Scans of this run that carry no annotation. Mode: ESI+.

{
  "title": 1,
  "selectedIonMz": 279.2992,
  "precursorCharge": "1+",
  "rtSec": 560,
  "msms": [[219.1203, 999], [149.1252, 936], [205.1324, 482], [201.1439, 206], [204.8362, 54], [199.1479, 44], [215.2419, 39], [237.9605, 17], [153.1157, 10]]
}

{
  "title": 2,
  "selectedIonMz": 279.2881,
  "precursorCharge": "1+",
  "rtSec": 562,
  "msms": [[219.1011, 999], [149.0710, 687], [205.1699, 498], [243.2947, 140], [167.1601, 124], [261.2106, 113], [201.1351, 97], [173.0855, 75], [161.2106, 45], [222.1797, 24]]
}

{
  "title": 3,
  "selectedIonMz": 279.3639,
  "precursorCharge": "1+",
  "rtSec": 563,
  "msms": [[149.0836, 999], [219.0821, 633], [205.1194, 304], [201.1687, 163], [251.2217, 77], [223.1831, 72], [204.8521, 67], [167.1482, 23], [255.8355, 12]]
}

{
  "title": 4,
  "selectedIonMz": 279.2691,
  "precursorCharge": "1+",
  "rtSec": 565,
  "msms": [[149.1242, 999], [219.1348, 897], [204.9318, 283], [205.1873, 131], [201.1798, 106], [223.1800, 67], [261.2733, 59], [166.9611, 28], [263.3047, 16]]
}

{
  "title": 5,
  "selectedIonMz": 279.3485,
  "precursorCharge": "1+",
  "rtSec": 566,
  "msms": [[219.1513, 999], [149.1354, 709], [205.1227, 235], [201.1016, 123], [167.0776, 24], [244.2105, 22], [215.0857, 21], [263.2415, 16]]
}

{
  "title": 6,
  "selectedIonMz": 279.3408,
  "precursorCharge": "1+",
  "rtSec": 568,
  "msms": [[149.1681, 999], [219.1055, 958], [205.1619, 573], [201.0802, 84], [204.8424, 58], [223.2107, 58], [163.1476, 36], [261.2070, 33], [166.1169, 28], [237.8980, 27], [274.9919, 22], [219.8360, 22]]
}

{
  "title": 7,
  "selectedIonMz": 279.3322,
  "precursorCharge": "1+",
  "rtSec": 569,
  "msms": [[219.1303, 999], [149.0796, 645], [205.1351, 470], [201.1243, 247], [167.0608, 36], [173.1480, 28], [223.1709, 24], [215.1481, 17], [191.1481, 16], [243.2106, 14], [202.2103, 14]]
}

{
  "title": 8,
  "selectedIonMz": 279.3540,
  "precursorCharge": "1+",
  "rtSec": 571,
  "msms": [[219.1299, 999], [149.1035, 873], [205.1156, 557], [201.1531, 148], [219.2617, 97], [167.1357, 52], [223.1796, 28], [191.1103, 28], [163.2054, 25], [260.9294, 17], [220.1486, 12]]
}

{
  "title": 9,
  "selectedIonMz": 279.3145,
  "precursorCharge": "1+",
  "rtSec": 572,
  "msms": [[219.1164, 999], [149.1157, 879], [205.0572, 286], [201.1437, 207], [223.1742, 52], [237.2108, 51], [164.2104, 49], [167.1172, 17], [215.1780, 17], [159.1163, 15]]
}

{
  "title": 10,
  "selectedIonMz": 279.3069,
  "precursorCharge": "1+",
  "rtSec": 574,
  "msms": [[219.1276, 999], [149.1196, 692], [205.1357, 566], [201.1436, 202], [223.0998, 45], [261.1176, 38], [167.0851, 22], [191.0811, 19]]
}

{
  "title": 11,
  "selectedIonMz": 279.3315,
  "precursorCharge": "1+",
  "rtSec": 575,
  "msms": [[219.1025, 999], [149.1319, 874], [205.1342, 427], [190.0576, 93], [201.1574, 76], [243.1410, 55], [261.2106, 39], [220.0542, 27], [167.1168, 20], [256.0236, 20], [202.0540, 16], [237.2731, 12]]
}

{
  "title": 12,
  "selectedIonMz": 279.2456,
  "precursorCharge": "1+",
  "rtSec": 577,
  "msms": [[149.1318, 999], [219.1392, 332], [205.0954, 287], [223.1638, 95], [191.1606, 51], [215.1483, 48], [251.1173, 34], [164.9921, 21], [243.1796, 16], [220.9921, 15], [201.0231, 14], [204.1780, 11]]
}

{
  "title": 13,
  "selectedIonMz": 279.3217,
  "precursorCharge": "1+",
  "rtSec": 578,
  "msms": [[219.1393, 999], [149.1256, 798], [205.1809, 231], [201.0990, 153], [204.7589, 83], [191.0214, 61], [204.2201, 61], [222.9674, 39], [191.1709, 24], [223.1650, 19], [262.7098, 14], [173.1796, 11], [167.1170, 11]]
}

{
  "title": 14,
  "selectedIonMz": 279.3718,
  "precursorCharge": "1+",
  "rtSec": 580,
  "msms": [[149.1214, 999], [219.1479, 901], [205.1186, 594], [201.1474, 241], [191.0855, 110], [145.1170, 73], [121.1482, 42], [235.1790, 38]]
}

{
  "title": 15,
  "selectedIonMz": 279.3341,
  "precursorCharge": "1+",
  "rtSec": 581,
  "msms": [[219.1145, 999], [149.0999, 740], [205.1273, 334], [201.1622, 106], [223.1727, 78], [173.1793, 46], [261.1794, 21], [190.9923, 13], [243.1796, 13]]
}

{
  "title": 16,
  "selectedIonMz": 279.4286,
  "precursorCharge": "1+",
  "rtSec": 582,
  "msms": [[219.1258, 999], [149.1155, 528], [205.1165, 387], [201.1375, 150], [238.2107, 29], [220.1172, 28], [173.0855, 24], [223.2415, 19]]
}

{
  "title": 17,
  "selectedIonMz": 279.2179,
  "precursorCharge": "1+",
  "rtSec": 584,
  "msms": [[149.0994, 999], [219.1320, 963], [205.0683, 306], [201.1059, 96], [243.0858, 75], [204.7757, 52], [237.2426, 33], [181.1798, 32], [167.0545, 27], [201.2481, 27], [215.1795, 26], [191.2106, 21], [259.1512, 15]]
}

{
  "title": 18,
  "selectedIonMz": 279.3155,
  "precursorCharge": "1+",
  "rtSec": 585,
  "msms": [[149.1339, 999], [219.1282, 848], [205.1027, 415], [201.1737, 135], [261.2086, 85], [263.2105, 22], [167.1484, 16], [257.0535, 10]]
}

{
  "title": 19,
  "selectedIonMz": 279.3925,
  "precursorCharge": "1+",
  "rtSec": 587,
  "msms": [[149.1110, 999], [219.1199, 984], [205.1414, 699], [201.1322, 134], [215.2106, 37], [233.2106, 29], [167.0377, 23], [243.1792, 22], [204.1181, 12], [202.1788, 11], [191.1481, 10]]
}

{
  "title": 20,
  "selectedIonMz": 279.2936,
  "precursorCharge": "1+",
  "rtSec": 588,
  "msms": [[149.1145, 999], [219.1136, 876], [205.1306, 419], [201.1512, 170], [223.1527, 87], [261.2035, 64], [189.2372, 30], [191.1640, 21], [203.9608, 20], [269.0541, 18], [167.1482, 14], [256.0542, 11]]
}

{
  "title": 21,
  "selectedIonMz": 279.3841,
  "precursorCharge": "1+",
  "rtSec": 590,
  "msms": [[219.1392, 999], [149.1487, 977], [205.1080, 530], [201.1333, 201], [183.0544, 31], [223.1485, 29], [177.1171, 16], [250.8046, 14], [261.1788, 12]]
}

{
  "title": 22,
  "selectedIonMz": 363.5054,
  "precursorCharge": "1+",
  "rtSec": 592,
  "msms": [[327.2479, 999], [309.2736, 987], [345.2816, 806], [291.2471, 518], [267.2463, 447], [251.2455, 370], [281.2625, 368], [249.2846, 365], [297.2067, 339], [223.2597, 335], [241.2170, 233], [253.2658, 221], [279.3129, 215], [209.2017, 215], [225.2085, 175], [173.1789, 160], [239.2175, 158], [263.2788, 145]]
}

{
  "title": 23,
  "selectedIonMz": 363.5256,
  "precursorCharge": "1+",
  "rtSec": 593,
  "msms": [[327.2777, 999], [309.2715, 771], [267.2270, 572], [297.2709, 447], [345.2849, 395], [249.2180, 395], [281.2467, 324], [263.2149, 197], [279.2420, 193], [291.3297, 182], [251.2378, 149], [239.2389, 127], [185.2187, 122], [225.2272, 120], [273.2159, 118], [209.1828, 113], [269.2377, 110], [171.1751, 109]]
}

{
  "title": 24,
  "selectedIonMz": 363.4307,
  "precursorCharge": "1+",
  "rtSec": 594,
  "msms": [[327.2606, 999], [309.2560, 867], [267.2866, 456], [291.2314, 440], [345.2555, 376], [297.2850, 311], [279.2463, 226], [281.2758, 219], [225.2269, 190], [223.2492, 183], [269.2752, 168], [263.2384, 152], [241.1990, 145], [249.2095, 120], [239.2145, 120], [199.1884, 120], [231.2695, 115], [227.2706, 115]]
}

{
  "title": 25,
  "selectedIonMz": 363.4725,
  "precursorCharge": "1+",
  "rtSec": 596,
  "msms": [[327.2429, 999], [309.2465, 609], [291.2188, 399], [267.2396, 394], [297.2022, 319], [281.2523, 313], [345.2911, 273], [269.2938, 232], [225.2432, 192], [171.1891, 187], [249.2184, 177], [195.1568, 165], [273.2742, 151], [241.2030, 128], [279.2672, 126], [209.1809, 125], [185.2000, 121], [181.2202, 107]]
}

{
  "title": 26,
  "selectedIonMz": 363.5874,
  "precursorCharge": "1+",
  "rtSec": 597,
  "msms": [[327.2455, 999], [309.2531, 402], [297.2391, 324], [281.2408, 277], [345.2667, 271], [291.2502, 247], [267.2475, 221], [209.1748, 188], [249.2463, 171], [251.2731, 142], [225.2788, 126], [299.2584, 116], [239.2424, 112], [273.2986, 110], [241.2045, 107], [243.2120, 102], [207.1954, 98], [183.1965, 94]]
}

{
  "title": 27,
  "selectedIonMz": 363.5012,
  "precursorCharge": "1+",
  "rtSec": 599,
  "msms": [[327.2733, 999], [309.2709, 821], [345.3115, 529], [267.2766, 460], [297.2524, 323], [269.2798, 236], [209.1713, 210], [291.2057, 197], [281.2509, 196], [239.1498, 196], [299.2352, 179], [249.1862, 178], [263.1609, 155], [241.2702, 153], [171.1490, 133], [169.1949, 129], [195.2167, 127], [251.2721, 118]]
}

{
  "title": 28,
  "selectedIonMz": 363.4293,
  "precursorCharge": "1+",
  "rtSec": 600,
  "msms": [[327.2824, 999], [309.2424, 984], [345.2449, 383], [267.2332, 293], [281.2521, 258], [291.1843, 226], [251.1935, 215], [269.1994, 199], [241.1431, 194], [185.1479, 180], [211.2162, 157], [279.2433, 152], [263.1728, 148], [249.2435, 125], [273.2342, 121], [187.1795, 117], [283.2408, 108], [195.1742, 108]]
}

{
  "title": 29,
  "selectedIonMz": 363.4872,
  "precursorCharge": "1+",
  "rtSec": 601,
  "msms": [[309.2700, 999], [327.2531, 870], [291.2497, 376], [281.2835, 352], [267.1631, 350], [279.2301, 234], [345.3356, 224], [199.1665, 188], [207.1482, 179], [273.1995, 165], [263.2327, 164], [249.2680, 149], [201.2175, 147], [209.1578, 129], [297.1799, 113], [245.1481, 108], [213.2106, 107], [197.2518, 102]]
}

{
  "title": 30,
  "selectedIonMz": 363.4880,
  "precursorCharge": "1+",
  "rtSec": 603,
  "msms": [[327.2412, 999], [309.3130, 782], [345.2906, 637], [267.2817, 397], [269.2719, 337], [281.2710, 332], [297.2825, 290], [291.2642, 233], [241.2505, 179], [223.1732, 175], [251.1850, 130], [245.2715, 129], [263.2032, 129], [285.3284, 115], [249.2392, 111], [209.1552, 107], [175.1734, 106], [271.2716, 94]]
}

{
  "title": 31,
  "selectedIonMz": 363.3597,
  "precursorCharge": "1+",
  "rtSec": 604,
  "msms": [[327.2834, 999], [309.2818, 765], [345.2582, 519], [267.3004, 416], [297.2792, 403], [291.2362, 367], [281.2085, 357], [251.2921, 255], [239.2215, 176], [241.2311, 155], [285.2579, 152], [211.2194, 151], [147.1660, 134], [223.1624, 131], [269.3358, 130], [233.2106, 125], [265.2629, 123], [159.1512, 107]]
}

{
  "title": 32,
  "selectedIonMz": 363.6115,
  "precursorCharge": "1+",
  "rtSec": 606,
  "msms": [[309.2439, 999], [267.2802, 949], [327.2417, 679], [345.2816, 471], [297.2368, 430], [281.1930, 408], [251.1474, 405], [241.2050, 306], [279.1683, 244], [225.2439, 240], [291.3175, 218], [285.2125, 193], [227.1424, 182], [243.2082, 182], [249.2280, 178], [239.1499, 178], [173.1744, 170], [269.2407, 169]]
}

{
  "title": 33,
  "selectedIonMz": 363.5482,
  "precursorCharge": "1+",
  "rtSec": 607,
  "msms": [[309.2675, 999], [327.2339, 747], [345.3069, 326], [249.2229, 325], [291.2718, 298], [267.3096, 263], [281.2213, 241], [269.2266, 237], [161.0703, 233], [241.2376, 225], [243.1837, 225], [215.0927, 213], [279.2621, 195], [221.1767, 179], [273.2932, 156], [315.2903, 150], [297.2578, 149], [223.1738, 122]]
}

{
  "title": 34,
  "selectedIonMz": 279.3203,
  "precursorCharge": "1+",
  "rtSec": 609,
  "msms": [[219.1192, 999], [149.1300, 450], [205.1171, 191], [201.1400, 175], [223.1437, 34], [255.9606, 24], [173.1168, 13], [251.3045, 13]]
}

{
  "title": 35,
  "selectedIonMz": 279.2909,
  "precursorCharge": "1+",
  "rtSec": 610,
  "msms": [[219.1126, 999], [149.1298, 888], [205.1335, 682], [201.1200, 144], [181.1797, 25], [177.0234, 23], [261.1154, 19], [191.1477, 18]]
}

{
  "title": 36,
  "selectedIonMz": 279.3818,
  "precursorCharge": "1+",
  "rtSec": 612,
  "msms": [[219.1072, 999], [149.1227, 837], [205.1188, 384], [201.0589, 150], [221.1024, 69], [233.1171, 26], [255.9298, 25], [173.1672, 23], [237.8046, 18], [139.0857, 18], [223.1172, 18], [167.1485, 11]]
}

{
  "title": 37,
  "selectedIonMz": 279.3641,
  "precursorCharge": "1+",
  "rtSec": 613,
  "msms": [[219.1133, 999], [205.1269, 421], [149.1098, 402], [201.1369, 60], [255.9087, 53], [261.0233, 28], [191.1506, 24], [222.9608, 24], [173.2110, 23], [215.1486, 12]]
}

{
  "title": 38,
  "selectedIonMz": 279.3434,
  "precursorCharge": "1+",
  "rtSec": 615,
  "msms": [[219.1312, 999], [149.1354, 691], [205.1613, 507], [201.1487, 99], [238.1794, 31], [191.1420, 30], [243.2107, 25], [167.0631, 23], [145.1481, 22], [223.0806, 21]]
}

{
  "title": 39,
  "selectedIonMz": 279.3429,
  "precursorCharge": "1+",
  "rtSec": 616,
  "msms": [[149.1178, 999], [219.0758, 997], [205.1470, 269], [201.1278, 115], [215.1797, 35], [261.1725, 34], [191.0859, 23], [173.0880, 22], [233.2419, 19], [175.1163, 14]]
}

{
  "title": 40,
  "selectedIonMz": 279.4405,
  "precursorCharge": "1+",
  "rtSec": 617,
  "msms": [[149.1339, 999], [219.1204, 855], [205.1287, 258], [201.1867, 91], [159.1475, 43], [243.1861, 39], [191.0883, 33], [202.1482, 31], [204.0232, 27], [223.1794, 26], [277.2103, 15], [181.1788, 14], [262.0234, 12]]
}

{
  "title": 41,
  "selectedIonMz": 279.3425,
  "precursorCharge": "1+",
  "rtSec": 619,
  "msms": [[219.1176, 999], [149.1220, 656], [205.1429, 356], [201.1083, 78], [215.2733, 26], [159.1481, 16], [167.1481, 15], [255.9296, 13], [221.0231, 10]]
}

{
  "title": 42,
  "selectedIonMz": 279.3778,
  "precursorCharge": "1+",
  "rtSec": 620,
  "msms": [[219.1104, 999], [149.1138, 778], [205.1523, 534], [201.1028, 261], [256.8389, 82], [191.1911, 78], [223.1333, 58], [243.0236, 39]]
}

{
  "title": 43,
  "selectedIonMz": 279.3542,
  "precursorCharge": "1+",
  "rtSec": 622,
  "msms": [[219.0889, 999], [149.0882, 669], [205.1776, 264], [201.1423, 117], [167.1817, 55], [147.1483, 12], [251.0546, 12]]
}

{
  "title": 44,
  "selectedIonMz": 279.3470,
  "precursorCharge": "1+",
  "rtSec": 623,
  "msms": [[219.1360, 999], [149.1551, 908], [205.1486, 314], [201.1239, 81], [167.0588, 57], [187.0857, 47], [173.2111, 42], [243.0858, 38], [223.1205, 31], [221.2417, 17], [261.0859, 13]]
}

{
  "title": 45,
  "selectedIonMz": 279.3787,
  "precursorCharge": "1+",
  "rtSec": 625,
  "msms": [[219.1369, 999], [205.1239, 717], [149.1239, 713], [201.1173, 168], [187.1481, 72], [243.1173, 55], [218.7572, 44], [237.9918, 30], [215.2264, 20], [162.9291, 16]]
}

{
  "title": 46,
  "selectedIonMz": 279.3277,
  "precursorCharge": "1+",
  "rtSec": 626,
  "msms": [[219.1469, 999], [149.1065, 496], [205.1243, 373], [201.1088, 154], [243.3043, 53], [223.1176, 27], [221.1792, 24], [261.1495, 22]]
}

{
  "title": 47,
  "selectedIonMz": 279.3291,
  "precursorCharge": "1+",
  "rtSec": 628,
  "msms": [[219.1290, 999], [149.1175, 362], [205.1257, 342], [201.1458, 174], [223.1387, 65], [261.2108, 29], [220.2420, 17], [263.1168, 12]]
}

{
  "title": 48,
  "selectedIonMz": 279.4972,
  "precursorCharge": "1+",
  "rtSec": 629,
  "msms": [[219.1339, 999], [149.1117, 815], [205.1313, 429], [201.1867, 116], [204.8666, 72], [189.2106, 47], [238.8984, 42], [265.2727, 23], [150.0227, 22], [224.1481, 21], [220.0237, 16], [261.1472, 14], [191.1792, 12]]
}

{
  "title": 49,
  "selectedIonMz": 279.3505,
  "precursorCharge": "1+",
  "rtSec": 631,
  "msms": [[219.0892, 999], [149.1060, 803], [205.1183, 348], [201.0894, 234], [204.7669, 97], [261.1870, 41], [223.2108, 39], [191.2454, 22], [190.9332, 18], [159.0544, 13]]
}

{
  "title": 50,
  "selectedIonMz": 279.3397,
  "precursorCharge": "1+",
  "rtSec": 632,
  "msms": [[149.1302, 999], [219.1022, 788], [205.1389, 372], [201.1422, 128], [261.1287, 51], [243.2107, 30], [222.9965, 26], [191.0632, 21], [173.0842, 20], [215.2106, 17]]
}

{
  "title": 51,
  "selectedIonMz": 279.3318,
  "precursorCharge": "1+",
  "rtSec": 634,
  "msms": [[219.1314, 999], [149.1036, 845], [205.1158, 462], [201.0966, 203], [243.2358, 48], [150.0234, 34], [167.0388, 34], [261.2106, 30], [217.2109, 21], [215.2040, 18], [194.2098, 13], [191.2103, 12], [95.1161, 11]]
}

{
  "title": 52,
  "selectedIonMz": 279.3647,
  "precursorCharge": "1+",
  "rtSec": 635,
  "msms": [[219.1175, 999], [149.1141, 402], [205.1110, 187], [223.1800, 52], [201.1740, 45], [129.1481, 15], [261.1483, 12], [255.9923, 11]]
}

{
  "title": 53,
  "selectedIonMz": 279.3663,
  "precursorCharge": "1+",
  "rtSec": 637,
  "msms": [[219.1302, 999], [149.1310, 756], [205.1486, 434], [201.1811, 49], [217.2731, 45], [187.1170, 37], [108.0858, 31], [167.1483, 23], [200.9554, 17], [204.2105, 17], [197.2108, 16], [225.2103, 14], [251.0227, 12]]
}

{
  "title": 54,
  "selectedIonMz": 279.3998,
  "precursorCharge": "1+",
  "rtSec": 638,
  "msms": [[219.0962, 999], [149.1314, 613], [205.1391, 291], [201.0500, 197], [260.3046, 22], [223.0543, 21], [215.1168, 14], [261.1798, 14], [173.2107, 13]]
}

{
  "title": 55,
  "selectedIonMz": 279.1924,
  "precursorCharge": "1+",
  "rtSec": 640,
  "msms": [[149.1362, 999], [219.1479, 999], [205.0296, 348], [205.2115, 74], [201.1452, 64], [251.9607, 53], [250.0546, 46], [167.0856, 43], [223.2102, 21], [159.1173, 13], [255.9916, 11]]
}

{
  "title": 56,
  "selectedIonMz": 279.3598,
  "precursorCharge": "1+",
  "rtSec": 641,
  "msms": [[219.0997, 999], [149.1011, 681], [205.1089, 421], [201.1223, 44], [221.0026, 24], [223.1983, 22], [249.1800, 21], [204.0548, 11]]
}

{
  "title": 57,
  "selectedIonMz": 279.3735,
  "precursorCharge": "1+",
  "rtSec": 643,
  "msms": [[219.1214, 999], [149.1102, 826], [205.1120, 328], [201.1470, 156], [137.1170, 29], [221.1170, 21], [133.0856, 20], [191.1192, 20], [106.1155, 14], [107.1075, 13], [220.0856, 13], [223.0249, 12], [173.0227, 11]]
}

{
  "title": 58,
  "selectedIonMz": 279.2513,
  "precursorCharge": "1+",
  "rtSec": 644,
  "msms": [[149.1180, 999], [219.1414, 743], [205.0980, 327], [201.1222, 161], [189.1796, 33], [200.0233, 27], [173.1480, 25], [167.1544, 23], [225.1792, 22], [223.1793, 19], [243.1170, 18]]
}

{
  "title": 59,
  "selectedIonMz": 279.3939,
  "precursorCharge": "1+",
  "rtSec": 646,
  "msms": [[219.0981, 999], [149.1280, 954], [205.1405, 542], [204.8876, 189], [201.1693, 156], [242.2107, 39], [251.0701, 38], [221.1175, 20], [223.0538, 20], [243.0859, 16], [191.0226, 12]]
}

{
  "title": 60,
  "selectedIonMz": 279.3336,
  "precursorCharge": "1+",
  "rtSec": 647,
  "msms": [[149.1263, 999], [219.1249, 830], [205.1350, 221], [201.1615, 117], [191.1869, 84], [223.1112, 74], [229.2105, 29], [167.1458, 23], [173.1171, 19], [189.2104, 18], [255.9291, 16]]
}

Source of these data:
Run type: blank
Method: positive mode, ion trap
Project: C.lacinia e T. diversifolia
Tags: LC-MS, Chlosyne lacinia, Tithonia diversifolia
MassIVE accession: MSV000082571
